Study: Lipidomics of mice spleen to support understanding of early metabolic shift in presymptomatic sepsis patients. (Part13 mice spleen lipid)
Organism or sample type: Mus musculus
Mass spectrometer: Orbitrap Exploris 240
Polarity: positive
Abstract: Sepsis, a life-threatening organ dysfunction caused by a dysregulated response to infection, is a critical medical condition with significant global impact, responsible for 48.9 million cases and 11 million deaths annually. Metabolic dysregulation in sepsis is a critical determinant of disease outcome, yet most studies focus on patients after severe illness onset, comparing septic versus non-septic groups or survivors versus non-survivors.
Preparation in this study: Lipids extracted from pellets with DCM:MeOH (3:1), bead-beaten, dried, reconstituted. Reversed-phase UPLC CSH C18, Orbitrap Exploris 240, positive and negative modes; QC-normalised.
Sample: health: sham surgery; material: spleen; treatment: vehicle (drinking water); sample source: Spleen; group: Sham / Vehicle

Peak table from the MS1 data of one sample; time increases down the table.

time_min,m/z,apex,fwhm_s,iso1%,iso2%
2.79,431.363,3.9e5,5,31,-
2.79,421.195,3.3e5,5,30,-
2.80,552.403,2.9e5,6,25,-
2.80,284.295,2.5e5,4,15,-
2.81,415.342,4.2e5,5,27,-
2.81,455.334,3.9e5,5,30,-
2.87,295.299,6.1e5,3,-,-
2.91,577.126,1.8e6,5,-,-
2.92,207.033,2.7e6,3,-,-
2.92,630.261,2.7e6,5,-,-
2.92,285.010,2.3e6,4,-,-
2.92,227.450,2.1e6,5,-,-
2.92,655.206,1.9e6,5,-,-
2.92,358.068,1.7e6,3,-,-
2.92,672.205,1.6e6,6,70,-
2.92,644.210,1.2e6,6,-,-
2.93,227.022,2.1e6,5,-,-
2.93,375.095,1.2e6,6,-,-
2.95,643.210,2.4e6,5,-,-
2.95,281.052,1.6e6,6,-,-
3.01,765.161,3.6e5,3,-,-
3.01,681.495,3.5e5,3,92,-
3.01,368.230,2.7e5,2,-,-
3.02,310.310,9.2e5,3,26,-
3.02,443.268,8.6e5,4,-,-
3.02,763.567,7.8e5,3,34,-
3.02,746.596,6.7e5,3,-,-
3.02,742.636,6.6e5,2,-,-
3.02,312.362,6.4e5,5,-,-
3.02,367.227,6.1e5,4,-,-
3.02,579.105,4.7e5,3,42,-
3.02,770.668,3.3e5,3,-,-
3.02,642.174,3.1e5,4,57,-
3.02,511.255,2.3e5,3,-,-
3.03,515.328,2.2e6,3,35,-
3.03,560.386,8.3e5,3,26,-
3.03,224.128,7.5e5,11,20,-
3.03,790.558,2.7e5,3,-,-
3.03,532.355,2.5e5,3,-,-
3.04,614.142,2.1e6,5,58,-
